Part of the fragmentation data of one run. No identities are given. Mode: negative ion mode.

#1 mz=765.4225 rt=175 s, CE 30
strong (>30%): 729.446 765.429
medium (5-30%): 144.869 727.467
weak (<5%): 498.315 462.336 729.408 729.515

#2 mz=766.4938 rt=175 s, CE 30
strong (>30%): 730.455 692.470 692.445 730.404
medium (5-30%): 692.524 146.867 467.378 716.474 728.418 714.202 678.237 144.868 729.435 409.219

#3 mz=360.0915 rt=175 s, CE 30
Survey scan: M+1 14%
strong (>30%): 148.051 227.058 141.049 174.074 246.087 220.061 219.078
medium (5-30%): 41.998 229.065 216.997

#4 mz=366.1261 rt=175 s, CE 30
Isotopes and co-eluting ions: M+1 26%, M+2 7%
strong (>30%): 124.038 156.062 311.087

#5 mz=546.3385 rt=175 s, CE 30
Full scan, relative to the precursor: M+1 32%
strong (>30%): 327.229 283.241 494.360
medium (5-30%): 546.345 218.100 496.358 236.115
weak (<5%): 229.192 275.204

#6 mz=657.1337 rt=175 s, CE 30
strong (>30%): 657.138 621.163
medium (5-30%): 547.157 577.169 546.157 140.010 519.161 545.149 562.132

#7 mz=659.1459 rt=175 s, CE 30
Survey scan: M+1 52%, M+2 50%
strong (>30%): 659.150
medium (5-30%): 623.177 547.157 564.165 519.165 657.488 579.180 521.178
weak (<5%): 505.188 621.164 503.163 535.199 577.177 549.163

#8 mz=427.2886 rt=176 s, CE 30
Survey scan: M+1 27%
strong (>30%): 130.086 383.298 195.971 70.946
medium (5-30%): 301.982 250.979

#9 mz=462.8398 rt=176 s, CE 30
strong (>30%): 427.292 196.035 195.974 140.973 265.256 401.240 140.013 266.251
medium (5-30%): 301.975 142.973 78.961 193.978 248.978 197.974

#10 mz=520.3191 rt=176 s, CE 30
strong (>30%): 301.203 257.226 468.326
medium (5-30%): 301.220 218.103 319.152 303.982 236.109 305.968 250.965 142.980 140.974

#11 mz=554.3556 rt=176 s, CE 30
strong (>30%): 502.368 283.263
medium (5-30%): 480.308 504.367 255.233 329.253 156.064 457.318 236.113 284.269 279.245 480.278 341.139 504.381

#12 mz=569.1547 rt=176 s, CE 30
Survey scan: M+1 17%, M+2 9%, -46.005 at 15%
strong (>30%): 174.029 162.021 172.999 248.978 246.977
medium (5-30%): 495.349 144.005 144.018

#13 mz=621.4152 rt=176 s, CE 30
strong (>30%): 328.236 547.343 327.231
medium (5-30%): 284.245 283.237 546.343 218.102
weak (<5%): 236.111 284.258 502.287 59.015 219.104

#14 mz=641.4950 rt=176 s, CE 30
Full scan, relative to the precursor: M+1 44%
strong (>30%): 641.497
medium (5-30%): 605.274
weak (<5%): 605.293 591.435 328.217 547.331 140.974 284.241 124.017 193.967 605.307 130.885

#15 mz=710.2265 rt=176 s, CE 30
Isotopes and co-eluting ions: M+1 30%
strong (>30%): 660.395 148.861 658.239
medium (5-30%): 660.229 638.162 660.255 622.238 435.334 146.868 435.305 660.195
weak (<5%): 624.258 146.861

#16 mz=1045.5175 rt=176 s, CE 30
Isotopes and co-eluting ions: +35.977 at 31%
strong (>30%): 1045.523 1009.547
weak (<5%): 1007.500 1009.465

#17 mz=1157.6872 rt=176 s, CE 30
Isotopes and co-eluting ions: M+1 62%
strong (>30%): 596.331
medium (5-30%): 546.342 1045.562
weak (<5%): 1107.713 1107.677 501.297

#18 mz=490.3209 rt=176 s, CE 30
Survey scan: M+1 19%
strong (>30%): 490.324
weak (<5%): 196.037 140.972 250.977 140.009 293.280 78.961 488.768 195.973 454.318 429.291 248.975 303.979 193.971

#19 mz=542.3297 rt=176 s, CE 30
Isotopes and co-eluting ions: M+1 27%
strong (>30%): 492.341
weak (<5%): 490.321 224.069

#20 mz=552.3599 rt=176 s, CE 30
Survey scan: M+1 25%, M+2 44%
strong (>30%): 502.369 283.259
medium (5-30%): 502.424 327.229 277.218 492.319
weak (<5%): 281.242 492.345 283.290 242.076 173.052

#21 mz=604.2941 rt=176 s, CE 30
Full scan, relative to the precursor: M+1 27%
strong (>30%): 552.306 554.310 327.227 329.245
medium (5-30%): 242.074 283.237 553.295 328.235 552.597
weak (<5%): 597.334 530.332 283.252 604.300 552.566

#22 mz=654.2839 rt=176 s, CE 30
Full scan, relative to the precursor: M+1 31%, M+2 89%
strong (>30%): 92.926
medium (5-30%): 604.287 618.187 618.147 604.318 604.261 559.254 146.869 130.888 327.232 552.286 552.312 546.329 493.266

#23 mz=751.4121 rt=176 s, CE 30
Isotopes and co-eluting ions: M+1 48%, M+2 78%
strong (>30%): 715.434 751.417

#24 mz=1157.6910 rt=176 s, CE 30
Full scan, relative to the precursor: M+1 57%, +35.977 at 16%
strong (>30%): 596.331
medium (5-30%): 546.342
weak (<5%): 1107.723 1062.655 594.436 751.416

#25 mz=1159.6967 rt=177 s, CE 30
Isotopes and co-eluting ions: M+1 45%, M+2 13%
strong (>30%): 598.334 1159.687
medium (5-30%): 596.335 546.332 597.332 1109.697 596.310 1107.693
weak (<5%): 547.345 548.345 501.287 1157.657

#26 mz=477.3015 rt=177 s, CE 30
strong (>30%): 477.307
medium (5-30%): 237.062
weak (<5%): 447.266 375.225 239.234 152.994 393.230 181.039 78.957 441.291 441.308

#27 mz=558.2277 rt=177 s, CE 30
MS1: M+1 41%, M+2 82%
strong (>30%): 522.257
medium (5-30%): 508.336 283.262
weak (<5%): 197.954

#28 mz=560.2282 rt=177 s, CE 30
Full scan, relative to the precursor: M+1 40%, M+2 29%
strong (>30%): 524.254 522.254
medium (5-30%): 283.258 508.338
weak (<5%): 199.954 510.329

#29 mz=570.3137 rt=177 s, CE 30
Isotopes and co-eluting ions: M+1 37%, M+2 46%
strong (>30%): 301.215 520.324
medium (5-30%): 218.100 257.225
weak (<5%): 236.112

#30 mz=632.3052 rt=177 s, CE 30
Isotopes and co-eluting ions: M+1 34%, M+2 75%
strong (>30%): 546.339
medium (5-30%): 327.230 501.285
weak (<5%): 283.240

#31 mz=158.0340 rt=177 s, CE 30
strong (>30%): 61.989

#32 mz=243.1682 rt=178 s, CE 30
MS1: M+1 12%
strong (>30%): 130.088

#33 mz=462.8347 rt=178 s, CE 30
strong (>30%): 196.037 140.010 265.251
medium (5-30%): 78.960 195.976 427.300 402.242 140.976 266.248 142.969 197.036 301.982 427.283 246.970

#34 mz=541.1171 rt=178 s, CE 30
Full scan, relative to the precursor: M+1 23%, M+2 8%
strong (>30%): 491.333 505.298 467.326 255.055 490.311
medium (5-30%): 148.006 465.292 142.046 269.089 224.087 248.975 242.063 228.045 467.153

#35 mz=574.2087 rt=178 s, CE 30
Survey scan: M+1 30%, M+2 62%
strong (>30%): 538.238
medium (5-30%): 574.204 522.329 213.933 536.221 303.222 302.208
weak (<5%): 303.238 530.294 536.269 154.897 253.982 281.240 269.957

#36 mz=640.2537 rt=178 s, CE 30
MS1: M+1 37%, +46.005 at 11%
strong (>30%): 590.420 604.277 604.302
medium (5-30%): 144.868 293.080 604.217 590.444 552.314 462.005 130.892 640.249 590.389 128.891
weak (<5%): 142.970

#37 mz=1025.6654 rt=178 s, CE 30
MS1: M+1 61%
strong (>30%): 464.311 1025.678
weak (<5%): 462.288 463.302

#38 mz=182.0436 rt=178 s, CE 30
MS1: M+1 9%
strong (>30%): 41.999

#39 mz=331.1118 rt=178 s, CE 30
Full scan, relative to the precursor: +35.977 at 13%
strong (>30%): 258.920
medium (5-30%): 198.039 149.033 139.027 124.039 133.042 154.048 156.065 214.903
weak (<5%): 122.025 237.091 109.020

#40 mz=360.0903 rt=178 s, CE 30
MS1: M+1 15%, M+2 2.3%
strong (>30%): 220.083 229.059 272.066 184.049 200.048 157.039 148.056 183.057 210.028 208.072 112.006
medium (5-30%): 141.051 203.082 193.065

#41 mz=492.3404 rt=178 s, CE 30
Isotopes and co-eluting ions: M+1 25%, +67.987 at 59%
strong (>30%): 492.338
weak (<5%): 196.040 210.149 140.010 210.072 239.057 78.959 490.770 197.968 212.047 295.305 431.285 156.103 252.978

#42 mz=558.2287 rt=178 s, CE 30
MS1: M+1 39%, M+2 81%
strong (>30%): 522.255 508.338 283.262
weak (<5%): 506.320 520.239 281.244 197.960

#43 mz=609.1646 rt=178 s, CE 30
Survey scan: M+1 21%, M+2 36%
strong (>30%): 484.136 521.330 530.185 555.185
medium (5-30%): 508.332 301.204 305.100 413.147 527.148 522.235 438.103 260.091 302.220 285.081

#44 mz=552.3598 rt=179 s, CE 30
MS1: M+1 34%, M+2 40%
strong (>30%): 502.371 283.263
medium (5-30%): 218.101 277.211 457.317
weak (<5%): 502.295 281.245 275.197

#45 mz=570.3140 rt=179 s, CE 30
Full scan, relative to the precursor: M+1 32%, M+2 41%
strong (>30%): 301.216 520.321
medium (5-30%): 218.102 257.223
weak (<5%): 475.264 236.114

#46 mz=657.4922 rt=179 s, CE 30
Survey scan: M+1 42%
strong (>30%): 657.494
weak (<5%): 140.010

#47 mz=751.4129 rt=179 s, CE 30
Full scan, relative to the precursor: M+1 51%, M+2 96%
strong (>30%): 715.436 751.416
medium (5-30%): 657.492

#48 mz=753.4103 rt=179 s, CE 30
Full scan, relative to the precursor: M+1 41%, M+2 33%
strong (>30%): 717.438 715.438 753.415
weak (<5%): 751.419

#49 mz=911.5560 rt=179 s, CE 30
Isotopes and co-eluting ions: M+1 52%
strong (>30%): 911.560
weak (<5%): 717.417

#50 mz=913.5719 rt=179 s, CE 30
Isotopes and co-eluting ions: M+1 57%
strong (>30%): 913.577
weak (<5%): 911.561

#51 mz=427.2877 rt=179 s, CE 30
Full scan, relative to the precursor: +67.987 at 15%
strong (>30%): 301.983 140.982 248.985 383.296 427.293 303.967 195.977
medium (5-30%): 246.978 129.103 197.969 130.080

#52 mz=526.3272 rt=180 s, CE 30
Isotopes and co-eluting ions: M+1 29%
strong (>30%): 474.340 255.231
medium (5-30%): 476.355 218.099 329.243 244.129 257.231
weak (<5%): 476.327 474.297 429.274 490.336

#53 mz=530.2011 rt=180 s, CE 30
strong (>30%): 494.225 255.232 480.309
weak (<5%): 197.957 333.270

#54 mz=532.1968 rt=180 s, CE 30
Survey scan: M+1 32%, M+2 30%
strong (>30%): 496.223 494.226 480.305 255.232
weak (<5%): 199.952 482.307 257.248

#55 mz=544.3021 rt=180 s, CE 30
strong (>30%): 494.357 275.198
medium (5-30%): 494.310 508.245 492.342
weak (<5%): 218.101

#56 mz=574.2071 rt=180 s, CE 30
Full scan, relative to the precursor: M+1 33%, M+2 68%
strong (>30%): 538.233
medium (5-30%): 574.206 213.933 522.376 536.233 530.294
weak (<5%): 301.214 303.228 522.317 513.155 218.102 494.360 522.340 302.216

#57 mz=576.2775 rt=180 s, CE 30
strong (>30%): 540.231 526.288 538.234 301.211
medium (5-30%): 215.931 538.258 154.897 538.201 526.334 515.146 213.940 156.895 540.274 524.356

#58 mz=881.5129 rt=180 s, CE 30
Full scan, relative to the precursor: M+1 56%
strong (>30%): 881.508
weak (<5%): 881.691

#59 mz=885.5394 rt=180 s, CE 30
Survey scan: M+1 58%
strong (>30%): 885.538
weak (<5%): 391.212 881.498 882.721

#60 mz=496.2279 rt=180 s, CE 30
strong (>30%): 436.281 496.234
medium (5-30%): 281.242 140.013 140.917
weak (<5%): 277.214

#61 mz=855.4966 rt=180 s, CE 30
strong (>30%): 855.502
weak (<5%): 553.278 331.258

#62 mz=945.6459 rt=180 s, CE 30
strong (>30%): 464.310
medium (5-30%): 436.278 874.018 480.298 927.551 945.636
weak (<5%): 839.344 838.738 465.316 927.597 909.547 876.380 838.687 838.996

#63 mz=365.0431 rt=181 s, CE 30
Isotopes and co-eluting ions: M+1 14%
strong (>30%): 203.976 204.984 269.101
medium (5-30%): 175.978 250.017 193.967 249.111 231.094 229.111 203.963 173.002 269.118 156.003 211.096

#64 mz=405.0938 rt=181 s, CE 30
strong (>30%): 148.005
medium (5-30%): 70.028 369.224 198.040 151.998 120.010 201.076 155.033 85.029
weak (<5%): 170.045 114.017 244.084 271.225 226.090

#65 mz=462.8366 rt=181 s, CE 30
strong (>30%): 196.036 140.011 265.254
medium (5-30%): 436.277 78.959 401.241 266.257 402.247 197.042
weak (<5%): 375.223 427.290 239.231 152.993 419.254

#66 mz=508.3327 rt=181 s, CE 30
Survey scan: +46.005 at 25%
strong (>30%): 283.263
medium (5-30%): 311.305 148.006
weak (<5%): 224.062 450.295 311.290 258.930

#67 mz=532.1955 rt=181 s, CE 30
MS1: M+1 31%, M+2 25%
strong (>30%): 496.223 494.227 255.231 480.305
weak (<5%): 199.952 482.314 197.954 257.239 494.302

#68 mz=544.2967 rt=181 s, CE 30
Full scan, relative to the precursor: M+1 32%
strong (>30%): 494.355 275.201
medium (5-30%): 494.310 508.241 492.344
weak (<5%): 218.100 236.112 480.301

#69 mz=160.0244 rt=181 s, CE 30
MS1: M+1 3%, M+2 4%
strong (>30%): 61.989

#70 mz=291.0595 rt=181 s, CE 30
strong (>30%): 70.029 148.007
medium (5-30%): 120.015 148.022 176.010 120.007
weak (<5%): 66.002 135.021 97.974 69.975

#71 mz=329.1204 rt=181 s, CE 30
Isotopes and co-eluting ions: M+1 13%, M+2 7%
strong (>30%): 269.100 156.005 113.997 231.093 99.008
medium (5-30%): 140.974 167.109 213.120 125.991 174.022 236.093 207.101 197.119 163.111

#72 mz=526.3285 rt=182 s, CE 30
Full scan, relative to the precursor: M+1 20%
strong (>30%): 474.343 255.232
medium (5-30%): 218.103 476.349 466.320 257.236
weak (<5%): 429.283 329.250 475.356 256.246

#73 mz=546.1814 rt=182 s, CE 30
strong (>30%): 510.209 494.358 275.201
medium (5-30%): 277.216 496.328 213.936 494.306 480.300 154.897 485.125 494.236
weak (<5%): 218.103 496.372 269.958

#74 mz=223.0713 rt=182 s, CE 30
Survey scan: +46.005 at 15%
strong (>30%): 149.039
medium (5-30%): 128.891 149.012 42.001

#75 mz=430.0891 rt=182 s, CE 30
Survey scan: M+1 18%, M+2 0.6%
strong (>30%): 242.067 143.033 148.007
medium (5-30%): 260.073 179.044 269.070 99.047 256.232 244.057 133.000 111.052 394.136 223.032 223.045

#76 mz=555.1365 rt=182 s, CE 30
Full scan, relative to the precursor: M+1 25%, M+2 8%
strong (>30%): 481.312 256.235 255.233 495.222
medium (5-30%): 348.082 227.053 511.352 480.311 293.078 254.065 511.320 519.225 242.069 242.082

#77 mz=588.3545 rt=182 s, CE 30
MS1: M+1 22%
strong (>30%): 536.370
medium (5-30%): 311.290 538.377 494.229
weak (<5%): 552.182 494.211

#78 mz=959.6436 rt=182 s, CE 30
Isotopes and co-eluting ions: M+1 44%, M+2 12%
strong (>30%): 436.280
medium (5-30%): 959.641
weak (<5%): 923.580 464.310 921.556

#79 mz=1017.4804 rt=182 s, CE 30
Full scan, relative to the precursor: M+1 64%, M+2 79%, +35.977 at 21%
strong (>30%): 1017.490 981.511
weak (<5%): 979.507 979.536 436.281 494.230 956.435 981.581 959.587

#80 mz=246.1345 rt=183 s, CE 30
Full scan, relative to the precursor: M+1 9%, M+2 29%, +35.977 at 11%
strong (>30%): 124.041

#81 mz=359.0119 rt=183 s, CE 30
strong (>30%): 216.999 173.010 59.014 201.020
medium (5-30%): 223.072 279.114 181.096 227.133 157.034
weak (<5%): 41.997 57.975 113.023 130.088 156.061

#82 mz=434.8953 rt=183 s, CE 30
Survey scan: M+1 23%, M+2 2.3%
strong (>30%): 399.259
medium (5-30%): 355.261 399.205 130.091
weak (<5%): 153.058 140.016 73.033 59.014 399.224

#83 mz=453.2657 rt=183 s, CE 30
strong (>30%): 453.271
medium (5-30%): 127.050 450.298 229.153 311.053 379.246
weak (<5%): 183.990 292.194 116.071 130.087 213.020 109.034 140.009

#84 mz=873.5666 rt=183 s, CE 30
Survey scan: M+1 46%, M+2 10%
strong (>30%): 436.282

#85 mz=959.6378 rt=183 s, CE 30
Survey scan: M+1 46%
strong (>30%): 436.280 959.641

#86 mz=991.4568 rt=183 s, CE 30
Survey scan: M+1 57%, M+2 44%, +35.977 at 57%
strong (>30%): 991.464
medium (5-30%): 955.492 953.481
weak (<5%): 930.398 959.642 436.279 988.273

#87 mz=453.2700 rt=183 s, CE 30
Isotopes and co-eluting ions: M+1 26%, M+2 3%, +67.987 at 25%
strong (>30%): 453.266
medium (5-30%): 256.239 127.049 116.069 409.294 292.197
weak (<5%): 140.001 229.154 140.010 59.013

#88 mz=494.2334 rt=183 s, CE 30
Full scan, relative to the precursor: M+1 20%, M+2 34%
strong (>30%): 436.283
medium (5-30%): 494.234
weak (<5%): 275.200 197.955 196.033 458.257

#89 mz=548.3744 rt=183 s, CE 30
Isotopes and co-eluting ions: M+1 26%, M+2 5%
strong (>30%): 474.339 255.231
medium (5-30%): 510.202
weak (<5%): 218.100 512.190 59.014

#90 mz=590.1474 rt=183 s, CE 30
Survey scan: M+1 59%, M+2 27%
strong (>30%): 530.274 518.273 436.284 590.150
medium (5-30%): 554.344 496.223 510.333 554.158 494.230 510.323 554.328 494.219 554.194 130.893

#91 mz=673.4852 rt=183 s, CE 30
strong (>30%): 673.490
weak (<5%): 140.011 522.382 671.361

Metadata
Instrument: ABI Sciex 6600 TripleTOF
Method: HILIC, negative mode
Run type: pooled QC
Run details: chromatography: HILIC; ACQUITY UPLC BEH Amide (100 x 2.1mm,1.7um); material: Holobiont; sample source: holobiont
Title: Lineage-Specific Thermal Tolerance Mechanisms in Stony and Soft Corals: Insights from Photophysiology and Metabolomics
